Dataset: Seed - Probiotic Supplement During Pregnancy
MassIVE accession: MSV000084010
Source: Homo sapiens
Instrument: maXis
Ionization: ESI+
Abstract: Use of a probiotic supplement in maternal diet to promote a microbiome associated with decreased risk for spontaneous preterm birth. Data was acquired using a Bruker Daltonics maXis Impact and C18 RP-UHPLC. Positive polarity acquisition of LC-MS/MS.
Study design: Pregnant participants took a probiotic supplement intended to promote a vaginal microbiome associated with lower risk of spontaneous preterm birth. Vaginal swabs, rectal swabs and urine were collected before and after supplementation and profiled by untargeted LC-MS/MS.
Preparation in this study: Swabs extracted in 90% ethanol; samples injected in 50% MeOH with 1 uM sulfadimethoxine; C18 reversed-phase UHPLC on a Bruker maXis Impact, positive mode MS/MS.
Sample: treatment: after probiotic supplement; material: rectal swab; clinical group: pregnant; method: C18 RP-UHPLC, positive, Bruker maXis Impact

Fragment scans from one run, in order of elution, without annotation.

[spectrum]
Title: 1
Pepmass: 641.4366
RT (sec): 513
m/z	rel. int.
641.437	100
639.446	5
639.371	2
639.318	1
638.931	1
638.429	3
545.354	1
523.370	1
305.161	4

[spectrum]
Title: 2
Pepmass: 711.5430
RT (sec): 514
m/z	rel. int.
711.539	100
709.477	10
708.454	3

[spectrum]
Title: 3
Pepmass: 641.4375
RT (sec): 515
m/z	rel. int.
641.438	100
639.464	2
639.315	1
638.921	1
638.440	2
571.399	1
443.336	1
306.169	1
305.160	4
283.261	1

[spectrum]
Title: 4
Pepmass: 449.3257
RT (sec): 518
m/z	rel. int.
449.325	100
447.333	6
447.296	5
362.261	7
136.084	4
135.117	8
107.084	5

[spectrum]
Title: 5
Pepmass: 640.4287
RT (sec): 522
m/z	rel. int.
640.428	100
638.520	3
638.436	6
638.358	3
637.499	9
637.438	8
637.331	3
637.051	3
337.105	3
317.176	6

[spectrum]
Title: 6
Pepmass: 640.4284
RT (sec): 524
m/z	rel. int.
640.430	100
638.465	7
638.396	12
637.507	11
637.440	13
637.363	9
305.156	8

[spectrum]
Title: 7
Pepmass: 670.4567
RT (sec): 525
m/z	rel. int.
670.458	100
668.510	4
668.458	3
667.960	2
667.511	8
667.453	6
414.261	1

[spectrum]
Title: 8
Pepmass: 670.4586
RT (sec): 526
m/z	rel. int.
670.458	100
668.949	1
668.501	2
668.394	1
667.514	4
667.456	3
652.404	1
173.137	1
167.111	1
133.091	1

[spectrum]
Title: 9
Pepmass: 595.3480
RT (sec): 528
m/z	rel. int.
595.348	100
593.518	1
593.486	1
593.416	3
593.327	3
592.432	1
540.294	2
539.287	14
483.229	2
465.212	3

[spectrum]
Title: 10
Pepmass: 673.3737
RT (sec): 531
m/z	rel. int.
673.371	18
671.462	41
670.959	75
670.456	100
669.954	12
407.207	12

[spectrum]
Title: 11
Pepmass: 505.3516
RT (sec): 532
m/z	rel. int.
505.353	100
503.345	6
463.323	6
462.338	6
461.333	16
460.330	7
438.344	4
437.340	7

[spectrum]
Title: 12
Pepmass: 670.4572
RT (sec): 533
m/z	rel. int.
670.456	100
668.515	16
667.950	6
667.754	3
667.515	29
667.453	7
667.412	6
667.094	4
507.357	3
459.327	4

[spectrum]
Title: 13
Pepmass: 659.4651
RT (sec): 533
m/z	rel. int.
657.491	100
657.411	12
656.482	9
656.450	6
621.421	5
503.318	7
445.278	8
306.161	5
305.156	12
115.076	24

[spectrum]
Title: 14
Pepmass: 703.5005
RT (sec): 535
m/z	rel. int.
703.500	100
701.516	39
701.455	6
700.980	3
700.481	11
699.978	13
401.228	6
389.227	3
349.186	6
184.072	3

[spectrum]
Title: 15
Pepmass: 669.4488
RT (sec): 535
m/z	rel. int.
669.449	100
667.947	5
667.512	33
667.401	5
667.076	7
666.746	4
666.458	7
388.255	3
387.253	8
197.010	3

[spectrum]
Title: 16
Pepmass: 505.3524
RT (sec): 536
m/z	rel. int.
505.352	100
503.396	6
503.346	12
502.344	8
387.254	4
329.244	4
95.086	4

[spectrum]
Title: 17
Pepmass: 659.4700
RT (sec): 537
m/z	rel. int.
659.475	100
657.493	86
657.323	8
656.937	6
656.443	15
655.936	21
637.396	3
521.321	6
445.284	3
305.160	13

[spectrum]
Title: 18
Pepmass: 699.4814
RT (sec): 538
m/z	rel. int.
699.479	100
697.509	3
696.952	2
696.467	2
612.425	1
496.333	1
467.309	2
401.227	2
380.248	1
184.077	1

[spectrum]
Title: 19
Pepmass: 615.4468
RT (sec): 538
m/z	rel. int.
615.448	100
613.467	42
612.447	4
612.380	2
425.344	5
329.246	7
319.224	4
317.175	4
315.157	2
261.132	7

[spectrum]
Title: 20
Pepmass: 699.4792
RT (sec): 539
m/z	rel. int.
699.478	100
697.484	1
696.466	1
679.463	1
554.373	1
438.293	1
401.233	1
389.264	1
351.229	1
313.195	1

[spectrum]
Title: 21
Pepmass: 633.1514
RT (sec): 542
m/z	rel. int.
633.152	100
631.445	2
630.467	1
358.069	1
357.070	2
356.076	1
355.068	2
225.064	1
224.070	1
223.066	1

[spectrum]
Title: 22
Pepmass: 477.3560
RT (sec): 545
m/z	rel. int.
477.357	100

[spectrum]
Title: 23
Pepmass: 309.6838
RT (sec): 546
m/z	rel. int.
218.877	26
172.170	28
135.081	49
116.110	31
102.093	38
95.087	37
88.077	100

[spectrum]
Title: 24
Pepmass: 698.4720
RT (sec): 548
m/z	rel. int.
698.470	100
696.516	7
696.443	8
695.509	15
496.328	7
467.311	7
409.268	8
380.245	5
313.202	5
115.076	4

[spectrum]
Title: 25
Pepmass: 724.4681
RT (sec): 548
m/z	rel. int.
724.467	100
722.508	10
721.506	9
721.454	4
721.393	4
622.341	4
621.323	24
594.329	4
593.329	21
519.256	6

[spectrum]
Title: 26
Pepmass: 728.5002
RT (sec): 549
m/z	rel. int.
728.500	100
726.498	3
726.169	6
725.965	3
725.845	3
725.483	11
724.974	8
724.471	1
707.159	1

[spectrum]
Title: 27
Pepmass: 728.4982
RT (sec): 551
m/z	rel. int.
728.499	100
726.497	2
726.163	1
725.978	1
725.833	2
725.500	3
725.411	1
724.972	2

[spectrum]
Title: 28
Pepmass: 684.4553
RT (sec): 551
m/z	rel. int.
684.456	100
682.511	7
682.455	10
681.932	8
681.522	12
681.458	20
680.950	25
661.455	6
423.364	4
115.075	3

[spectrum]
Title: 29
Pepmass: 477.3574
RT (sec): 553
m/z	rel. int.
477.355	100
121.018	3

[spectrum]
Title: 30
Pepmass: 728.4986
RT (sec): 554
m/z	rel. int.
728.498	100
726.502	1
726.166	2
725.830	3
725.550	1
725.501	3
570.469	1
413.264	1
338.109	3
337.106	12

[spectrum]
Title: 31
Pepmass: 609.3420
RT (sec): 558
m/z	rel. int.
609.342	100
607.470	3
607.411	5
607.327	22
606.441	3
423.361	5
367.755	2
93.072	3

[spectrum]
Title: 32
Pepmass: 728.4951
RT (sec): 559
m/z	rel. int.
728.497	100
726.834	5
726.562	5
726.491	14
726.167	13
725.831	17
725.562	9
725.499	19
725.401	4
337.110	6

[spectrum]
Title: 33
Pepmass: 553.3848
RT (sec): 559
m/z	rel. int.
553.384	100
551.633	33
551.400	5
550.632	54
550.375	4
280.266	4
242.845	3

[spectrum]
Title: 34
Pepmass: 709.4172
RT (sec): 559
m/z	rel. int.
707.486	100
707.405	11
707.159	29
706.978	17
706.827	33
706.480	86
706.150	39
692.656	23
365.135	32
280.265	12

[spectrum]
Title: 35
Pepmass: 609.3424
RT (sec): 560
m/z	rel. int.
609.340	100
607.460	9
607.424	10
607.326	23
606.510	5
606.437	7
139.075	3

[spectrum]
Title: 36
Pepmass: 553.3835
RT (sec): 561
m/z	rel. int.
553.383	100
551.636	54
551.427	7
551.344	6
550.629	92
337.104	5
298.346	7

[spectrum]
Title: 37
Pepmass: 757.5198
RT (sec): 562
m/z	rel. int.
757.520	100
755.562	3
755.485	1
754.557	1
754.505	1
457.318	2
184.073	2

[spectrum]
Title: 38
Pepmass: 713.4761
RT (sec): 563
m/z	rel. int.
713.476	83
711.535	13
672.513	13
672.017	11
671.516	12
534.491	12
516.480	16
280.267	16
263.257	17
262.255	100

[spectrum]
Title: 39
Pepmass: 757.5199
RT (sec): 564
m/z	rel. int.
757.520	100
755.567	2
458.326	1
457.316	1

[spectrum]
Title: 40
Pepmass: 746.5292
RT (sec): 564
m/z	rel. int.
737.504	43
679.459	42
621.422	63
563.374	35
505.337	72
447.295	100
389.254	61
233.176	38
175.134	58
117.092	57

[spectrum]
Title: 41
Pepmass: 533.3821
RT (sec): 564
m/z	rel. int.
533.382	100
531.385	27
453.782	2
426.795	5
408.791	3
381.807	2
318.784	3
262.257	2
184.893	3

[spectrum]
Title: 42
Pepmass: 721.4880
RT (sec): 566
m/z	rel. int.
721.486	100
719.502	15
718.557	13
534.383	8
496.833	9
496.330	11
467.810	7
467.306	9
437.218	9
211.097	10

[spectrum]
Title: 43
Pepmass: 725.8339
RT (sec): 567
m/z	rel. int.
725.829	100
723.539	5
723.499	4
722.591	3
722.501	7
641.914	3
337.109	6
215.146	3

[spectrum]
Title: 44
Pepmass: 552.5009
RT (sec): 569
m/z	rel. int.
550.630	100
550.545	6
549.419	11
510.322	5
509.317	19
296.257	6
280.271	6
277.216	7
179.145	6
147.118	6

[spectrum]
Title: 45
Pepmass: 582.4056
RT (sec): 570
m/z	rel. int.
582.405	100
580.415	5
579.403	3

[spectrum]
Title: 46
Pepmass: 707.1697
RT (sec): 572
m/z	rel. int.
707.170	100
705.513	1
692.654	1
365.137	2
357.068	3
356.073	2
355.071	2
285.016	1
225.044	1
224.066	1

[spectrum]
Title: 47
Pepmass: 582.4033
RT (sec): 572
m/z	rel. int.
582.405	100
580.422	5
579.423	7
558.027	2
544.403	2
543.408	2
284.811	2

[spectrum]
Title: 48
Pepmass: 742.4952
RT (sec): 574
m/z	rel. int.
742.498	100
740.576	8
740.489	2
739.570	23
720.496	4
720.007	5
719.492	3
389.243	3
262.253	2
260.242	4

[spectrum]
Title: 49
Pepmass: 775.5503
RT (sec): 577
m/z	rel. int.
679.466	45
621.421	56
563.379	65
505.337	74
447.294	100
389.253	72
233.177	36
175.133	70
157.103	37
117.091	88

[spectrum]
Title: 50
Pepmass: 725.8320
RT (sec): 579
m/z	rel. int.
725.832	100
723.522	3
722.529	1
679.473	1
496.333	1
411.367	1
284.815	1
262.254	2

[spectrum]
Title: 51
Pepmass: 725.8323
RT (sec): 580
m/z	rel. int.
725.832	100
723.537	3
722.484	1
525.355	1
496.324	1
438.294	1
337.114	1

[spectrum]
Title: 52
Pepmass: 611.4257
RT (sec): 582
m/z	rel. int.
611.426	100
609.342	41
608.334	2
594.578	2
425.380	4
407.366	2
231.213	2
217.194	2
205.196	4
189.163	2

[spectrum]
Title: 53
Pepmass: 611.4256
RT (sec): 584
m/z	rel. int.
611.425	100
609.479	3
609.341	99
608.328	5
423.371	3

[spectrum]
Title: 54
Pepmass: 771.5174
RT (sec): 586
m/z	rel. int.
771.518	100
769.574	11
768.497	4
748.510	3
337.107	6
227.130	3

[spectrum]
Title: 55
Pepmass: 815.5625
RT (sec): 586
m/z	rel. int.
815.562	100
653.592	2
652.588	6
636.585	1
635.582	5
634.579	10
616.566	1
296.259	1
278.250	3
261.221	3

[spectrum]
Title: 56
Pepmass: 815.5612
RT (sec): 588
m/z	rel. int.
815.561	100
813.619	1
653.592	2
652.588	4
635.585	2
634.578	5
296.262	1
278.251	1
261.224	1
260.243	1

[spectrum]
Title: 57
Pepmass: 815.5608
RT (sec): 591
m/z	rel. int.
815.561	100
813.551	1

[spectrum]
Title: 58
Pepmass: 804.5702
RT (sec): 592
m/z	rel. int.
679.460	61
621.420	67
563.379	79
505.336	100
447.294	88
389.251	90
233.176	46
186.124	55
175.134	87
117.092	80

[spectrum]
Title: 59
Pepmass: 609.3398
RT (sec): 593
m/z	rel. int.
609.341	100
607.490	5
607.438	11
607.326	28
606.448	3
355.071	1

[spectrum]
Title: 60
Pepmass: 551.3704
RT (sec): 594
m/z	rel. int.
551.371	100
549.484	21
549.415	22
548.446	20
115.965	13

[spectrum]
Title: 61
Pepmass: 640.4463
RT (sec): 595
m/z	rel. int.
640.446	100
638.517	3
638.451	1
637.493	6
637.442	2
337.108	2
311.298	1
153.097	1

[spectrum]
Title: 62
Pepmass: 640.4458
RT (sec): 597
m/z	rel. int.
640.445	100
638.494	2
638.438	1
637.502	3
233.085	1

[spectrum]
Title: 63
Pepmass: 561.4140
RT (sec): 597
m/z	rel. int.
561.414	100
559.398	10
558.418	3
276.128	3
275.128	4
262.254	3
81.070	3

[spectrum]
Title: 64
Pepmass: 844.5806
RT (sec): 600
m/z	rel. int.
844.583	100
842.656	1
841.674	1
841.634	2
840.640	1
836.516	1
679.457	1
337.106	1
115.963	1

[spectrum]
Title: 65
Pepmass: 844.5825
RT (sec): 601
m/z	rel. int.
844.583	100
841.666	1
117.090	1

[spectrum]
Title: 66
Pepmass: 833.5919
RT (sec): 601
m/z	rel. int.
831.621	56
737.502	64
679.459	65
621.423	55
563.376	79
505.337	93
447.296	93
389.253	100
175.133	65
117.091	54

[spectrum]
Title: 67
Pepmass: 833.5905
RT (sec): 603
m/z	rel. int.
737.504	50
679.463	54
621.420	61
563.378	70
505.338	68
447.294	83
389.253	90
186.125	54
175.133	71
117.092	100

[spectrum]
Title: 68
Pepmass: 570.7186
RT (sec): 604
m/z	rel. int.
570.718	100
554.509	3
279.237	2
204.091	2

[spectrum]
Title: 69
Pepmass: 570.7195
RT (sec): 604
m/z	rel. int.
570.717	100
555.513	3
554.506	2
282.279	4
261.136	2
252.270	3
249.065	3
174.073	5
145.099	2
80.948	3

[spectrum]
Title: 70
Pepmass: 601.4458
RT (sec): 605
m/z	rel. int.
601.447	25
598.480	3
413.371	6
412.364	29
411.364	97
319.178	3
318.177	20
317.173	100

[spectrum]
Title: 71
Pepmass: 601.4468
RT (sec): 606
m/z	rel. int.
601.447	4
413.370	6
412.368	30
411.364	100
318.177	3
317.174	23

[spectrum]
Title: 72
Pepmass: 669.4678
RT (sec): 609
m/z	rel. int.
669.466	100
667.530	6
666.540	8
666.485	2
630.627	2
282.284	2
265.265	2
264.271	13
252.270	5
95.086	2

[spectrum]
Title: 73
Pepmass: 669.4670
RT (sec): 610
m/z	rel. int.
669.467	100
667.549	3
667.512	2
666.533	3
630.617	2
411.356	1
282.279	2
265.274	3
264.269	7
252.265	3

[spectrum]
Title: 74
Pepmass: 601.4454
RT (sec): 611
m/z	rel. int.
601.442	39
599.428	7
598.461	2
411.368	3
319.224	3
319.184	11
318.176	18
317.173	100
315.161	8
233.114	3

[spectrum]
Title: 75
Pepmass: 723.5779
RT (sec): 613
m/z	rel. int.
723.576	100
721.562	6
720.589	2
720.501	1
496.331	1
395.372	1
227.199	2
175.135	2
117.092	2
115.074	2

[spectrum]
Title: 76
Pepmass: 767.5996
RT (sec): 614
m/z	rel. int.
767.604	100
765.587	23
764.531	2
337.103	2
307.265	3
262.254	2
245.227	2
87.046	2

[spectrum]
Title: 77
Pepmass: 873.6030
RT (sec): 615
m/z	rel. int.
873.603	100
871.572	1
869.670	1

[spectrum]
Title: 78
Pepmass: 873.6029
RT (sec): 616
m/z	rel. int.
873.603	100
871.609	1
563.380	1

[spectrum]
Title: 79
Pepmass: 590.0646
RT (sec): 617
m/z	rel. int.
590.066	100
587.438	2
563.387	2
505.342	2
333.205	5
305.168	2
249.062	2
227.204	2
203.095	2
115.964	2

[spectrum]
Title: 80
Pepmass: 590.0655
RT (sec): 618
m/z	rel. int.
590.065	100
587.459	1
563.376	2
505.329	2
447.288	2
365.145	2
306.181	2
305.174	10
203.093	1
174.074	4

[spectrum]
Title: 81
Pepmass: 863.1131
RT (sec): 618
m/z	rel. int.
795.545	61
737.506	50
679.461	69
621.421	72
563.376	87
505.335	79
447.296	100
389.252	71
175.134	77
117.091	69

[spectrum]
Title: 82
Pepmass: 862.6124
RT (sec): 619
m/z	rel. int.
795.546	63
737.505	63
679.462	62
621.419	66
563.376	65
505.336	62
447.294	100
389.253	93
175.134	63
117.092	92

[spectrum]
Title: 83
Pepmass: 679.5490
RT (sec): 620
m/z	rel. int.
679.550	100
677.536	14
677.447	2
366.140	6
365.135	22
338.114	2
337.106	9
280.264	2
117.959	1
117.091	2

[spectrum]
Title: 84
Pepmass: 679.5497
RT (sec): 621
m/z	rel. int.
679.549	100
677.533	21
677.444	4
366.134	5
365.137	29
338.109	5
337.106	11
280.263	2
142.939	5
119.086	4

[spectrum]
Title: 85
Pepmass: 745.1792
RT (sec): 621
m/z	rel. int.
745.176	100
743.562	4
743.514	2
525.347	2
467.312	2
423.366	2
423.195	2
366.139	2
337.105	2
323.256	2

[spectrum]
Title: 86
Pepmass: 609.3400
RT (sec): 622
m/z	rel. int.
609.340	100
607.523	4
607.481	3
607.330	24
606.421	2
355.066	2
266.283	2
227.202	2
164.919	2
117.962	3

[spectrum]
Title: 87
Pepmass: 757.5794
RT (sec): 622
m/z	rel. int.
757.581	100
755.551	1
754.596	1
262.251	1
227.194	1
115.964	1

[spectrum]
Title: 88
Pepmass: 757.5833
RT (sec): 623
m/z	rel. int.
757.582	100
755.592	1
754.620	2
496.842	1

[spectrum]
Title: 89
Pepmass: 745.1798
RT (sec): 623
m/z	rel. int.
745.179	100
743.598	2
743.563	2
742.581	1
742.239	1
741.592	2
233.118	1
175.137	1
164.923	2
117.959	1

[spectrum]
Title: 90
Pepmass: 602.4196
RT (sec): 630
m/z	rel. int.
599.427	54
467.311	39
447.292	55
438.290	42
409.270	37
389.249	50
380.246	46
319.225	100
319.187	51
315.157	76

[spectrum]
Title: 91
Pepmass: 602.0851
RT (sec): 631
m/z	rel. int.
563.379	40
467.313	40
447.295	100
438.288	52
409.267	98
389.252	73
380.248	62
319.226	67
319.191	54
227.201	56

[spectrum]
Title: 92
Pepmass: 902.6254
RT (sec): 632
m/z	rel. int.
902.623	100
900.291	1
738.512	1
679.460	1
621.422	1
563.375	1
175.131	1
115.077	1

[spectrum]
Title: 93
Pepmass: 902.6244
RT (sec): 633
m/z	rel. int.
902.622	100
737.504	1
679.460	1
621.424	1
447.289	1
331.205	1
175.134	1
157.123	1
117.962	1
117.092	2

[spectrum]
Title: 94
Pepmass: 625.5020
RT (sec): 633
m/z	rel. int.
625.502	10
623.033	30
622.029	100
558.018	4
541.009	3
540.007	14
477.989	5
475.995	4
413.977	3
393.972	4

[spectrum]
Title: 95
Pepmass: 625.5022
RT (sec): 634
m/z	rel. int.
625.503	8
623.032	30
622.030	100
558.017	4
541.009	3
540.008	13
477.991	5
475.994	4
455.988	2
393.972	4

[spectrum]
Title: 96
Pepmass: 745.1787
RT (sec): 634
m/z	rel. int.
745.179	100
743.594	2
743.528	1
737.491	2
554.887	1
447.287	1
438.290	1
409.270	2
389.255	2
117.092	2

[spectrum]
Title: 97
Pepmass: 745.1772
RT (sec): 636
m/z	rel. int.
745.178	100
743.542	2
741.539	1
738.512	1
447.292	2
438.285	2
423.363	2
409.272	1
117.091	3
115.965	2

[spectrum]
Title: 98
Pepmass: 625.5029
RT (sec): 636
m/z	rel. int.
625.503	7
623.032	30
622.030	100
558.018	5
541.011	3
540.007	15
477.991	6
475.993	4
455.989	3
393.972	4

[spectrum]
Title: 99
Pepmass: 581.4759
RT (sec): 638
m/z	rel. int.
581.477	100
562.516	1
558.017	2
544.513	1
411.363	4
280.267	5
263.257	7
262.254	27
250.254	4
245.231	1

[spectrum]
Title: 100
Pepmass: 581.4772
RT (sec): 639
m/z	rel. int.
581.476	100
558.018	2
281.265	2
280.266	3
263.257	6
262.254	32
251.255	2
250.253	6
133.102	2
121.103	2

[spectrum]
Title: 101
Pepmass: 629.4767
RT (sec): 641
m/z	rel. int.
629.474	48
627.502	6
626.508	19
625.504	4
319.186	5
318.178	20
317.173	100
225.044	4
223.067	5
117.960	5

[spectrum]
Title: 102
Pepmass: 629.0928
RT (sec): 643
m/z	rel. int.
629.094	100
627.512	2
626.505	5
625.504	2
389.249	2
318.174	2
317.174	8
175.129	2
174.069	3
117.960	2

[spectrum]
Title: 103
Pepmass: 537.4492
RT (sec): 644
m/z	rel. int.
537.451	100
453.789	24
426.799	37
408.789	38
381.802	24
379.783	12
363.791	53
336.802	27
319.798	15
318.793	62

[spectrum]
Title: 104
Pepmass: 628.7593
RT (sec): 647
m/z	rel. int.
628.760	100
625.484	1
625.324	1
471.385	1
389.250	1
355.071	1
249.060	2
247.051	1
232.111	1
174.073	3

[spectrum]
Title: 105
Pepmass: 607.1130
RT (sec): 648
m/z	rel. int.
605.479	28
605.417	53
605.309	34
175.135	38
163.078	23
117.091	100
115.965	36
99.084	26
97.066	25
87.045	25

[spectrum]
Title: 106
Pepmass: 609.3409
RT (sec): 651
m/z	rel. int.
609.341	100
607.327	22
175.135	5
157.122	4
117.959	4
117.092	9
115.963	3
115.075	3
108.087	3
99.081	4

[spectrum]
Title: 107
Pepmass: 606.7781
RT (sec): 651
m/z	rel. int.
603.483	35
177.132	23
175.132	38
157.122	31
117.959	45
117.091	100
115.965	28
115.076	36
99.082	24
87.046	55

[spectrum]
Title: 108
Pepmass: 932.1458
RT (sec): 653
m/z	rel. int.
932.146	100
389.253	2
115.965	2

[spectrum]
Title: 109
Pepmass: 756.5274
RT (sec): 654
m/z	rel. int.
756.528	100
753.587	7
753.529	4
641.431	4
496.328	5
447.295	5
438.786	5
438.284	4
389.248	4
117.960	4

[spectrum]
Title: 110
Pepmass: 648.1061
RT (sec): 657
m/z	rel. int.
648.107	100
646.509	3
645.500	5
563.374	3
505.334	3
338.106	5
337.106	30
117.961	3
117.092	3
115.965	6

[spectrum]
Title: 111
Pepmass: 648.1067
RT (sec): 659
m/z	rel. int.
648.107	100
645.477	1
409.258	1
389.251	3
338.114	3
337.107	18
175.070	1
174.073	1
117.960	1
115.967	2

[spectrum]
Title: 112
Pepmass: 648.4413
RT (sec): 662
m/z	rel. int.
648.441	100
645.503	1
621.422	1
563.384	1
496.335	1
447.294	1
389.250	2
337.105	6
249.062	1
175.132	1

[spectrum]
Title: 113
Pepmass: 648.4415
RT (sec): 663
m/z	rel. int.
648.440	100
621.420	1
563.379	1
505.338	1
389.258	1
337.105	8
204.091	1
175.069	1
117.961	1
115.965	2

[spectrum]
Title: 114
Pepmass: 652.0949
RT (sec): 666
m/z	rel. int.
649.787	5
649.449	24
649.111	63
648.776	100
648.442	56
648.105	5
365.147	3
337.105	17
307.106	3
117.959	3

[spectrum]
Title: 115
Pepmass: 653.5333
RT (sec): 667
m/z	rel. int.
653.534	100
651.456	4
563.378	4
338.113	8
337.105	33
317.173	7
307.102	4
174.072	4
117.961	5
115.965	6

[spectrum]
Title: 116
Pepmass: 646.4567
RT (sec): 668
m/z	rel. int.
621.415	28
496.332	45
447.293	53
438.290	59
389.253	38
380.244	33
337.107	100
331.208	26
255.235	32
115.965	36

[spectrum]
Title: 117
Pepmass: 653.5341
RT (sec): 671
m/z	rel. int.
653.533	100
651.517	5
650.577	6
650.474	5
338.111	12
337.104	61
249.063	7
117.960	9
115.964	6
115.076	6

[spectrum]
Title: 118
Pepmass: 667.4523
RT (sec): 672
m/z	rel. int.
667.454	100
665.565	6
665.484	3
665.420	1
664.462	4
648.787	2
648.451	2
561.370	2
117.961	2
115.966	2
